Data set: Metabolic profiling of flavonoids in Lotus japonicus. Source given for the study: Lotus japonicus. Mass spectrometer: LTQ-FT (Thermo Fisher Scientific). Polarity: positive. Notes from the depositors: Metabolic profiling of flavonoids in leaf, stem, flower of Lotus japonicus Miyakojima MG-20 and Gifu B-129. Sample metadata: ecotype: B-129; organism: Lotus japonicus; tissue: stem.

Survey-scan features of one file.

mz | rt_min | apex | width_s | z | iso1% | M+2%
376.038 | 0.24 | 2.9e4 | 13 | - | - | -
376.038 | 0.34 | 2.9e4 | 4 | - | - | -
249.206 | 0.35 | 2.3e4 | 7 | - | - | -
309.997 | 0.35 | 1.6e4 | 24 | - | - | -
271.188 | 0.41 | 2.6e4 | 133 | - | - | -
380.032 | 0.41 | 1.0e4 | 50 | - | - | -
376.038 | 0.42 | 3.0e4 | 41 | - | - | -
540.946 | 0.44 | 9.8e3 | 45 | - | - | -
235.180 | 0.57 | 2.3e4 | 48 | - | - | -
308.000 | 0.60 | 1.6e4 | 23 | - | - | -
309.998 | 0.60 | 1.5e4 | 11 | 1 | 17 | 42
309.997 | 0.77 | 1.6e4 | 14 | - | - | -
308.000 | 0.86 | 1.5e4 | 16 | - | - | -
235.180 | 1.07 | 2.3e4 | 20 | - | - | -
309.997 | 1.31 | 1.5e4 | 28 | - | - | -
376.038 | 1.33 | 2.7e4 | 19 | - | - | -
308.000 | 1.39 | 1.4e4 | 11 | - | - | -
378.035 | 1.40 | 3.0e4 | 28 | - | - | -
376.038 | 1.40 | 2.7e4 | 13 | - | - | -
309.997 | 1.40 | 1.4e4 | 19 | - | - | -
380.032 | 1.40 | 9.9e3 | 48 | - | - | -
308.000 | 1.49 | 1.6e4 | 18 | - | - | -
309.998 | 1.49 | 1.5e4 | 9 | - | - | -
249.206 | 1.58 | 2.5e4 | 56 | - | - | -
235.180 | 1.84 | 2.2e4 | 38 | 1 | 18 | -
309.997 | 1.84 | 1.4e4 | 51 | - | - | -
378.035 | 1.85 | 2.6e4 | 41 | - | - | -
376.038 | 1.85 | 2.5e4 | 20 | - | - | -
376.038 | 1.95 | 2.2e4 | 12 | - | - | -
235.180 | 2.11 | 1.8e4 | 44 | 1 | 12 | -
308.000 | 2.11 | 1.4e4 | 11 | - | - | -
376.038 | 2.20 | 2.1e4 | 22 | - | - | -
308.000 | 2.24 | 1.2e4 | 12 | - | - | -
308.000 | 2.39 | 1.1e4 | 5 | 1 | 18 | -
249.206 | 2.55 | 1.8e4 | 17 | - | - | -
309.997 | 2.64 | 1.2e4 | 13 | 1 | 16 | -
271.188 | 2.66 | 1.6e4 | 8 | - | - | -
376.038 | 2.70 | 1.9e4 | 18 | - | - | -
378.035 | 2.70 | 1.9e4 | 26 | - | - | -
308.000 | 2.72 | 1.1e4 | 22 | - | - | -
249.206 | 2.84 | 1.7e4 | 52 | 1 | 19 | -
308.000 | 2.85 | 1.2e4 | 6 | - | - | -
308.000 | 2.91 | 1.1e4 | 17 | 1 | 16 | 104
376.038 | 2.95 | 1.6e4 | 9 | - | - | -
308.000 | 3.23 | 9.9e3 | 8 | - | - | -
308.000 | 3.43 | 1.1e4 | 6 | - | - | -
309.997 | 3.45 | 1.1e4 | 15 | - | - | -
309.997 | 3.57 | 9.4e3 | 5 | - | - | -
308.000 | 3.57 | 9.2e3 | 14 | - | - | -
309.997 | 3.65 | 9.4e3 | 13 | - | - | -
249.206 | 3.69 | 1.5e4 | 21 | - | - | -
271.188 | 3.77 | 1.3e4 | 62 | - | - | -
235.180 | 3.83 | 1.1e4 | 11 | - | - | -
308.000 | 3.83 | 9.6e3 | 7 | - | - | -
309.997 | 3.96 | 1.1e4 | 11 | - | - | -
235.180 | 4.02 | 1.1e4 | 44 | 1 | 14 | -
249.206 | 4.04 | 1.5e4 | 44 | - | - | -
308.000 | 4.24 | 1.0e4 | 30 | - | - | -
309.997 | 4.26 | 9.5e3 | 18 | - | - | -
308.000 | 4.46 | 9.5e3 | 26 | - | - | -
309.997 | 4.64 | 8.9e3 | 16 | - | - | -
249.206 | 4.73 | 1.0e4 | 10 | - | - | -
333.158 | 4.76 | 1.6e4 | 6 | - | - | -
333.158 | 4.83 | 2.1e4 | 5 | - | - | -
672.132 | 4.84 | 1.2e4 | 20 | - | - | -
280.993 | 4.86 | 2.4e4 | 9 | - | - | -
483.905 | 4.87 | 1.2e4 | 15 | 1 | 39 | 33
333.158 | 4.89 | 2.9e4 | 9 | - | - | -
369.924 | 4.89 | 1.2e4 | 16 | - | - | -
819.985 | 4.90 | 1.3e4 | 16 | - | - | -
271.188 | 4.90 | 1.1e4 | 16 | - | - | -
812.990 | 4.92 | 2.3e4 | 18 | - | - | -
702.794 | 4.92 | 8.9e3 | 11 | - | - | -
499.882 | 4.94 | 2.2e4 | 16 | - | - | -
674.130 | 4.94 | 1.6e4 | 21 | - | - | -
257.977 | 4.94 | 1.6e4 | 12 | - | - | -
296.970 | 4.94 | 1.0e4 | 13 | - | - | -
820.978 | 4.94 | 9.7e3 | 17 | - | - | -
572.836 | 4.95 | 1.3e4 | 15 | - | - | -
515.860 | 4.95 | 9.1e3 | 16 | - | - | -
676.128 | 4.95 | 8.7e3 | 7 | - | - | -
629.840 | 4.97 | 1.6e4 | 14 | - | - | -
458.856 | 4.97 | 1.1e4 | 15 | - | - | -
439.932 | 4.97 | 9.0e3 | 13 | - | - | -
280.993 | 5.00 | 2.8e4 | 9 | - | - | -
480.984 | 5.00 | 2.5e4 | 34 | 1 | 17 | 47
815.990 | 5.00 | 2.0e4 | 17 | - | - | -
478.986 | 5.00 | 1.9e4 | 34 | 1 | 29 | -
257.977 | 5.00 | 1.7e4 | 7 | - | - | -
613.862 | 5.00 | 1.6e4 | 15 | - | - | -
588.813 | 5.00 | 1.2e4 | 14 | - | - | -
265.015 | 5.01 | 2.3e4 | 10 | 1 | 26 | -
385.902 | 5.01 | 1.0e4 | 15 | - | - | -
241.999 | 5.03 | 1.4e4 | 8 | - | - | -
317.180 | 5.05 | 1.5e4 | 13 | - | - | -
235.180 | 5.11 | 8.7e3 | 11 | - | - | -
333.158 | 5.22 | 2.3e4 | 5 | - | - | -
317.181 | 5.22 | 1.8e4 | 17 | - | - | -
241.999 | 5.23 | 1.6e4 | 8 | - | - | -
265.015 | 5.27 | 2.6e4 | 9 | - | - | -
280.993 | 5.27 | 2.3e4 | 7 | - | - | -
257.977 | 5.27 | 1.6e4 | 4 | - | - | -
482.981 | 5.27 | 1.4e4 | 9 | - | - | -
333.158 | 5.28 | 2.6e4 | 8 | - | - | -
499.882 | 5.30 | 1.4e4 | 8 | - | - | -
369.924 | 5.30 | 1.0e4 | 9 | - | - | -
280.993 | 5.31 | 2.3e4 | 9 | - | - | -
296.970 | 5.31 | 1.2e4 | 10 | - | - | -
570.325 | 5.33 | 1.3e4 | 6 | - | - | -
458.856 | 5.33 | 9.6e3 | 5 | - | - | -
483.904 | 5.33 | 9.2e3 | 7 | - | - | -
629.840 | 5.33 | 8.9e3 | 8 | - | - | -
613.863 | 5.33 | 8.7e3 | 7 | - | - | -
265.015 | 5.34 | 1.6e4 | 5 | - | - | -
815.990 | 5.34 | 1.1e4 | 14 | - | - | -
257.977 | 5.36 | 1.4e4 | 6 | - | - | -
609.267 | 5.36 | 9.6e3 | 14 | - | - | -
242.000 | 5.38 | 1.3e4 | 7 | - | - | -
235.180 | 5.38 | 8.7e3 | 12 | - | - | -
812.990 | 5.39 | 1.8e4 | 13 | 1 | 36 | -
816.984 | 5.41 | 3.7e4 | 13 | 1 | 32 | 60
376.038 | 5.43 | 1.0e4 | 10 | - | - | -
1139.650 | 5.46 | 3.5e4 | 17 | 1 | 65 | 24
287.162 | 5.48 | 2.6e4 | 6 | - | - | -
647.236 | 5.51 | 9.8e3 | 11 | 1 | 36 | -
410.848 | 5.53 | 1.1e4 | 6 | - | - | -
562.797 | 5.53 | 8.7e3 | 5 | - | - | -
478.836 | 5.54 | 1.0e4 | 6 | - | - | -
287.162 | 5.58 | 2.6e4 | 10 | 1 | 18 | 11
406.764 | 5.63 | 8.9e3 | 6 | - | - | -
482.694 | 5.64 | 9.5e3 | 8 | - | - | -
398.733 | 5.66 | 8.8e3 | 8 | - | - | -
462.637 | 5.68 | 1.0e4 | 4 | - | - | -
754.419 | 5.68 | 8.7e3 | 4 | - | - | -
680.487 | 5.70 | 1.1e4 | 4 | - | - | -
620.531 | 5.70 | 1.1e4 | 4 | - | - | -
472.666 | 5.70 | 1.1e4 | 6 | - | - | -
696.460 | 5.70 | 1.1e4 | 4 | - | - | -
478.610 | 5.70 | 1.1e4 | 5 | - | - | -
780.421 | 5.70 | 1.1e4 | 5 | - | - | -
404.678 | 5.70 | 1.0e4 | 5 | - | - | -
772.390 | 5.70 | 9.8e3 | 3 | - | - | -
706.489 | 5.70 | 9.7e3 | 6 | - | - | -
622.528 | 5.70 | 9.2e3 | 5 | - | - | -
562.572 | 5.70 | 9.0e3 | 6 | - | - | -
546.598 | 5.70 | 8.9e3 | 6 | - | - | -
698.457 | 5.70 | 8.8e3 | 4 | - | - | -
488.639 | 5.71 | 1.2e4 | 6 | - | - | -
412.710 | 5.71 | 1.0e4 | 7 | - | - | -
774.476 | 5.71 | 9.9e3 | 6 | - | - | -
630.559 | 5.71 | 9.1e3 | 6 | - | - | -
414.707 | 5.71 | 8.9e3 | 8 | - | - | -
422.738 | 5.73 | 1.1e4 | 4 | - | - | -
724.550 | 5.73 | 1.1e4 | 4 | - | - | -
498.668 | 5.73 | 1.1e4 | 5 | - | - | -
572.601 | 5.73 | 1.1e4 | 8 | - | - | -
566.656 | 5.73 | 1.0e4 | 4 | - | - | -
280.818 | 5.73 | 1.0e4 | 5 | - | - | -
354.751 | 5.73 | 1.0e4 | 4 | - | - | -
798.481 | 5.73 | 9.9e3 | 3 | - | - | -
582.630 | 5.73 | 9.8e3 | 5 | - | - | -
656.562 | 5.73 | 9.6e3 | 6 | - | - | -
490.726 | 5.73 | 9.5e3 | 4 | - | - | -
496.671 | 5.73 | 8.6e3 | 5 | - | - | -
432.767 | 5.74 | 1.2e4 | 4 | - | - | -
448.741 | 5.74 | 1.2e4 | 4 | - | - | -
506.700 | 5.74 | 1.2e4 | 6 | - | - | -
508.697 | 5.74 | 1.1e4 | 4 | - | - | -
364.780 | 5.74 | 1.0e4 | 6 | - | - | -
348.806 | 5.74 | 1.0e4 | 5 | - | - | -
424.736 | 5.74 | 1.0e4 | 4 | - | - | -
524.671 | 5.74 | 8.7e3 | 3 | - | - | -
366.866 | 5.76 | 9.0e3 | 3 | - | - | -
378.982 | 5.79 | 3.6e4 | 5 | - | - | -
287.162 | 5.79 | 2.7e4 | 10 | - | - | -
452.914 | 5.79 | 1.5e4 | 4 | - | - | -
363.008 | 5.79 | 1.3e4 | 5 | - | - | -
436.940 | 5.79 | 1.3e4 | 5 | - | - | -
606.950 | 5.79 | 9.1e3 | 3 | - | - | -
1141.657 | 5.81 | 8.8e3 | 7 | - | - | -
399.144 | 5.83 | 2.4e4 | 4 | - | - | -
1123.676 | 5.84 | 9.8e3 | 7 | 1 | 62 | -
541.174 | 5.93 | 1.5e4 | 9 | 1 | 19 | -
638.250 | 5.95 | 1.0e4 | 7 | - | - | -
617.169 | 6.01 | 1.6e4 | 8 | 1 | 23 | -
543.132 | 6.04 | 2.3e4 | 12 | 1 | 19 | -
373.091 | 6.04 | 2.2e4 | 7 | - | - | -
726.266 | 6.04 | 1.9e4 | 6 | 1 | 35 | -
990.350 | 6.04 | 1.3e4 | 5 | 1 | 36 | -
504.156 | 6.06 | 1.6e4 | 7 | 1 | 28 | -
396.259 | 6.08 | 1.3e4 | 7 | 1 | 19 | -
527.158 | 6.08 | 9.4e3 | 9 | - | - | -
976.334 | 6.13 | 1.9e4 | 8 | 1 | 35 | -
252.096 | 6.13 | 1.3e4 | 9 | 2 | 21 | -
828.297 | 6.15 | 1.2e4 | 9 | 1 | 41 | -
252.097 | 6.15 | 9.4e3 | 9 | 2 | 29 | -
666.245 | 6.16 | 2.4e4 | 14 | 1 | 28 | -
282.107 | 6.16 | 1.7e4 | 7 | - | - | -
389.160 | 6.16 | 1.4e4 | 4 | - | - | -
227.558 | 6.16 | 8.8e3 | 8 | - | - | -
520.223 | 6.18 | 2.3e4 | 6 | - | - | -
735.252 | 6.18 | 2.2e4 | 10 | 1 | 32 | -
455.109 | 6.18 | 2.0e4 | 7 | 1 | 13 | -
417.160 | 6.18 | 1.5e4 | 6 | - | - | -
867.237 | 6.18 | 1.3e4 | 10 | 1 | 44 | -
557.147 | 6.18 | 1.3e4 | 8 | 1 | 44 | -
751.226 | 6.18 | 1.1e4 | 7 | 1 | 25 | -
460.202 | 6.18 | 1.0e4 | 7 | - | - | -
846.308 | 6.18 | 9.2e3 | 10 | - | - | -
593.214 | 6.20 | 1.3e4 | 8 | - | - | -
536.218 | 6.20 | 8.8e3 | 8 | - | - | -
325.113 | 6.21 | 2.2e4 | 5 | - | - | -
726.359 | 6.21 | 1.7e4 | 8 | 1 | 41 | -
870.307 | 6.23 | 1.5e4 | 7 | 1 | 28 | -
376.038 | 6.24 | 1.6e4 | 29 | - | - | -
721.237 | 6.24 | 1.3e4 | 17 | - | - | -
522.203 | 6.24 | 1.2e4 | 12 | - | - | -
381.079 | 6.26 | 2.6e4 | 20 | 1 | 17 | -
1140.653 | 6.26 | 1.1e4 | 28 | - | - | -
814.281 | 6.28 | 3.7e4 | 7 | 1 | 29 | -
360.150 | 6.28 | 2.2e4 | 14 | - | - | -
843.283 | 6.31 | 3.7e4 | 7 | 1 | 33 | -
301.187 | 6.31 | 2.0e4 | 7 | - | - | -
1139.650 | 6.31 | 1.6e4 | 29 | - | - | -
812.302 | 6.31 | 1.5e4 | 7 | 1 | 39 | -
365.105 | 6.31 | 1.1e4 | 16 | - | - | -
352.593 | 6.31 | 1.1e4 | 7 | 2 | 23 | -
841.108 | 6.31 | 8.8e3 | 8 | - | - | -
1355.431 | 6.33 | 1.1e4 | 5 | - | - | -
843.306 | 6.33 | 9.8e3 | 5 | 1 | 31 | -
1350.477 | 6.33 | 9.8e3 | 5 | - | - | -
249.206 | 6.35 | 9.5e3 | 24 | - | - | -
235.180 | 6.35 | 8.8e3 | 9 | - | - | -
814.987 | 6.36 | 2.4e4 | 16 | - | - | -
816.984 | 6.38 | 2.3e4 | 11 | 1 | 30 | 59
792.337 | 6.38 | 1.0e4 | 7 | 1 | 32 | -
812.990 | 6.40 | 9.0e3 | 12 | 1 | 39 | -
395.090 | 6.40 | 8.7e3 | 9 | - | - | -
379.121 | 6.41 | 3.2e4 | 9 | 1 | 16 | -
735.252 | 6.41 | 3.2e4 | 7 | 1 | 25 | 7
1123.676 | 6.41 | 2.9e4 | 26 | 1 | 71 | -
713.270 | 6.41 | 1.2e4 | 6 | - | - | -
751.226 | 6.41 | 9.1e3 | 7 | - | - | -
308.000 | 6.43 | 9.9e3 | 15 | - | - | -
235.180 | 6.43 | 9.3e3 | 8 | 1 | 22 | -
1189.433 | 6.45 | 1.5e4 | 9 | 1 | 62 | 22
647.200 | 6.45 | 1.4e4 | 7 | - | - | -
291.068 | 6.45 | 9.1e3 | 8 | - | - | -
309.998 | 6.47 | 9.9e3 | 18 | - | - | -
559.148 | 6.48 | 9.0e3 | 7 | - | - | -
286.113 | 6.50 | 1.6e4 | 7 | - | - | -
307.042 | 6.50 | 1.5e4 | 7 | - | - | -
308.000 | 6.50 | 1.0e4 | 7 | - | - | -
291.068 | 6.50 | 9.3e3 | 7 | - | - | -
582.031 | 6.51 | 2.6e4 | 8 | 1 | 19 | 54
347.077 | 6.51 | 2.0e4 | 5 | - | - | -
580.034 | 6.51 | 1.6e4 | 8 | 1 | 28 | -
537.166 | 6.51 | 1.5e4 | 8 | - | - | -
665.122 | 6.53 | 1.4e4 | 4 | - | - | -
1102.697 | 6.53 | 1.3e4 | 59 | - | - | -
821.153 | 6.55 | 2.4e4 | 4 | - | - | -
837.125 | 6.55 | 1.5e4 | 5 | - | - | -
673.116 | 6.55 | 1.1e4 | 4 | - | - | -
739.159 | 6.56 | 9.7e3 | 4 | - | - | -
360.145 | 6.58 | 3.3e4 | 5 | - | - | -
712.199 | 6.58 | 2.9e4 | 5 | 2 | 62 | -
704.715 | 6.58 | 2.5e4 | 4 | 1 | 13 | -
533.155 | 6.58 | 2.1e4 | 5 | 2 | 49 | -
723.195 | 6.58 | 2.1e4 | 18 | - | - | -
875.270 | 6.58 | 1.6e4 | 5 | 2 | 65 | -
883.256 | 6.58 | 1.4e4 | 5 | 2 | 53 | -
541.141 | 6.58 | 1.3e4 | 5 | 2 | 58 | -
322.149 | 6.58 | 1.1e4 | 8 | - | - | -
545.138 | 6.58 | 1.1e4 | 5 | - | - | -
458.180 | 6.60 | 1.1e4 | 6 | - | - | -
846.308 | 6.61 | 3.1e4 | 10 | 1 | 32 | -
528.161 | 6.61 | 2.1e4 | 13 | - | - | -
527.148 | 6.61 | 1.3e4 | 6 | 1 | 20 | -
261.101 | 6.61 | 1.2e4 | 5 | 2 | 20 | -
545.130 | 6.61 | 1.1e4 | 12 | - | - | -
867.237 | 6.63 | 2.0e4 | 9 | 1 | 42 | -
365.101 | 6.63 | 1.9e4 | 9 | - | - | -
1008.360 | 6.63 | 1.6e4 | 9 | 1 | 41 | -
343.123 | 6.63 | 1.5e4 | 5 | - | - | -
1188.422 | 6.63 | 9.9e3 | 10 | - | - | -
1029.289 | 6.63 | 9.6e3 | 6 | - | - | -
671.200 | 6.65 | 3.5e4 | 7 | 1 | 23 | -
487.166 | 6.65 | 3.2e4 | 7 | 1 | 19 | -
687.174 | 6.65 | 2.8e4 | 7 | 1 | 26 | 11
363.069 | 6.65 | 2.4e4 | 7 | - | - | -
828.297 | 6.65 | 2.3e4 | 7 | 1 | 38 | -
620.239 | 6.65 | 2.1e4 | 7 | - | - | -
504.183 | 6.65 | 1.5e4 | 5 | - | - | -
833.253 | 6.65 | 1.5e4 | 8 | - | - | -
289.092 | 6.65 | 1.2e4 | 4 | - | - | -
1170.413 | 6.65 | 1.1e4 | 7 | - | - | -
849.226 | 6.65 | 1.1e4 | 6 | - | - | -
990.349 | 6.65 | 1.1e4 | 6 | 1 | 45 | -
811.270 | 6.65 | 9.5e3 | 6 | - | - | -
342.135 | 6.65 | 8.8e3 | 7 | - | - | -
544.135 | 6.66 | 2.5e4 | 12 | - | - | -
851.263 | 6.66 | 2.3e4 | 9 | 1 | 28 | -
667.228 | 6.66 | 2.0e4 | 6 | - | - | -
782.291 | 6.66 | 1.6e4 | 6 | - | - | -
347.095 | 6.66 | 1.1e4 | 7 | - | - | -
538.143 | 6.66 | 9.9e3 | 5 | - | - | -
702.266 | 6.68 | 3.3e4 | 18 | - | - | -
1026.370 | 6.68 | 2.4e4 | 11 | 1 | 43 | 16
261.102 | 6.68 | 1.4e4 | 10 | 2 | 17 | -
505.176 | 6.68 | 1.3e4 | 8 | - | - | -
503.208 | 6.68 | 1.3e4 | 7 | - | - | -
446.187 | 6.68 | 1.2e4 | 8 | - | - | -
471.218 | 6.68 | 1.0e4 | 7 | - | - | -
638.250 | 6.68 | 9.5e3 | 6 | - | - | -
1013.315 | 6.68 | 9.2e3 | 8 | 1 | 62 | -
325.109 | 6.70 | 9.3e3 | 6 | - | - | -
1031.326 | 6.71 | 1.1e4 | 12 | 1 | 62 | -
864.318 | 6.71 | 1.0e4 | 8 | - | - | -
308.000 | 6.73 | 9.4e3 | 18 | - | - | -
708.224 | 6.74 | 2.1e4 | 19 | - | - | -
875.772 | 6.74 | 9.7e3 | 6 | - | - | -
703.269 | 6.74 | 8.8e3 | 15 | - | - | -
704.212 | 6.76 | 3.6e4 | 7 | 1 | 30 | -
712.199 | 6.76 | 2.7e4 | 7 | 2 | 61 | -
738.151 | 6.76 | 1.7e4 | 8 | - | - | -
716.196 | 6.76 | 1.6e4 | 9 | 1 | 60 | 44
545.138 | 6.76 | 1.1e4 | 7 | - | - | -
533.155 | 6.78 | 2.0e4 | 8 | 2 | 46 | -
541.141 | 6.78 | 1.4e4 | 6 | - | - | -
739.159 | 6.78 | 1.3e4 | 7 | 1 | 19 | -
747.153 | 6.78 | 9.2e3 | 6 | - | - | -
709.287 | 6.78 | 8.6e3 | 6 | - | - | -
821.153 | 6.80 | 1.9e4 | 9 | 1 | 25 | -
814.987 | 6.80 | 1.8e4 | 10 | 1 | 27 | 93
235.180 | 6.80 | 1.1e4 | 32 | 1 | 20 | -
845.119 | 6.80 | 1.0e4 | 7 | - | - | -
547.234 | 6.81 | 1.6e4 | 7 | - | - | -
837.125 | 6.81 | 1.3e4 | 9 | 1 | 26 | -
249.206 | 6.81 | 1.0e4 | 17 | 1 | 16 | -
818.981 | 6.81 | 8.8e3 | 12 | - | - | -
322.149 | 6.83 | 3.6e4 | 4 | 1 | 18 | -
610.219 | 6.86 | 2.2e4 | 8 | 1 | 27 | -
593.192 | 6.86 | 1.4e4 | 8 | - | - | -
615.174 | 6.86 | 1.4e4 | 8 | 1 | 17 | -
582.068 | 6.86 | 1.3e4 | 6 | - | - | -
580.070 | 6.86 | 1.0e4 | 6 | - | - | -
631.148 | 6.88 | 1.1e4 | 8 | 1 | 17 | -
1123.676 | 6.91 | 3.3e4 | 24 | - | - | -
1027.381 | 6.93 | 1.2e4 | 10 | 1 | 33 | -
309.997 | 6.93 | 9.9e3 | 7 | - | - | -
1139.650 | 6.93 | 9.8e3 | 24 | 1 | 65 | -
249.206 | 7.00 | 9.8e3 | 9 | - | - | -
583.051 | 7.00 | 8.9e3 | 6 | 1 | 27 | -
308.000 | 7.02 | 1.1e4 | 5 | - | - | -
814.987 | 7.05 | 1.3e4 | 7 | 1 | 35 | -
611.065 | 7.05 | 9.7e3 | 5 | - | - | -
557.069 | 7.07 | 1.5e4 | 5 | - | - | -
489.053 | 7.07 | 1.5e4 | 6 | - | - | -
573.041 | 7.07 | 1.2e4 | 5 | - | - | -
613.062 | 7.07 | 1.1e4 | 5 | - | - | -
309.997 | 7.07 | 1.1e4 | 20 | - | - | -
475.074 | 7.09 | 3.5e4 | 5 | 1 | 16 | -
483.068 | 7.09 | 2.5e4 | 5 | - | - | -
443.137 | 7.09 | 2.2e4 | 5 | - | - | -
474.066 | 7.09 | 1.9e4 | 5 | - | - | -
459.102 | 7.09 | 1.6e4 | 5 | - | - | -
485.065 | 7.09 | 1.5e4 | 5 | - | - | -
347.218 | 7.09 | 1.3e4 | 4 | - | - | -
445.113 | 7.09 | 1.1e4 | 4 | - | - | -
487.064 | 7.09 | 9.4e3 | 4 | - | - | -
1124.679 | 7.11 | 2.3e4 | 24 | - | - | -
805.221 | 7.11 | 1.7e4 | 7 | - | - | -
378.035 | 7.11 | 1.7e4 | 60 | - | - | -
233.063 | 7.11 | 1.2e4 | 6 | - | - | -
448.240 | 7.11 | 1.0e4 | 6 | - | - | -
800.266 | 7.12 | 3.0e4 | 5 | - | - | -
821.195 | 7.12 | 1.9e4 | 6 | - | - | -
445.193 | 7.14 | 3.3e4 | 5 | - | - | -
214.118 | 7.14 | 2.5e4 | 4 | - | - | -
441.111 | 7.14 | 1.8e4 | 6 | - | - | -
624.234 | 7.14 | 1.7e4 | 7 | - | - | -
744.082 | 7.14 | 1.6e4 | 7 | - | - | -
585.177 | 7.14 | 1.2e4 | 5 | - | - | -
229.136 | 7.14 | 9.8e3 | 6 | - | - | -
331.197 | 7.15 | 2.3e4 | 5 | - | - | -
607.208 | 7.15 | 1.4e4 | 5 | - | - | -
465.207 | 7.15 | 9.3e3 | 5 | - | - | -
403.135 | 7.17 | 2.1e4 | 5 | - | - | -
609.166 | 7.17 | 1.7e4 | 4 | - | - | -
455.261 | 7.17 | 1.4e4 | 4 | - | - | -
344.133 | 7.17 | 9.7e3 | 3 | - | - | -
627.176 | 7.18 | 3.5e4 | 6 | - | - | -
662.213 | 7.18 | 3.2e4 | 6 | 1 | 27 | -
333.113 | 7.18 | 9.7e3 | 5 | - | - | -
333.113 | 7.18 | 9.2e3 | 5 | - | - | -
683.142 | 7.20 | 3.5e4 | 6 | - | - | -
699.106 | 7.20 | 1.4e4 | 6 | - | - | -
333.585 | 7.20 | 1.1e4 | 6 | - | - | -
340.120 | 7.21 | 1.9e4 | 8 | - | - | -
512.148 | 7.21 | 1.8e4 | 6 | - | - | -
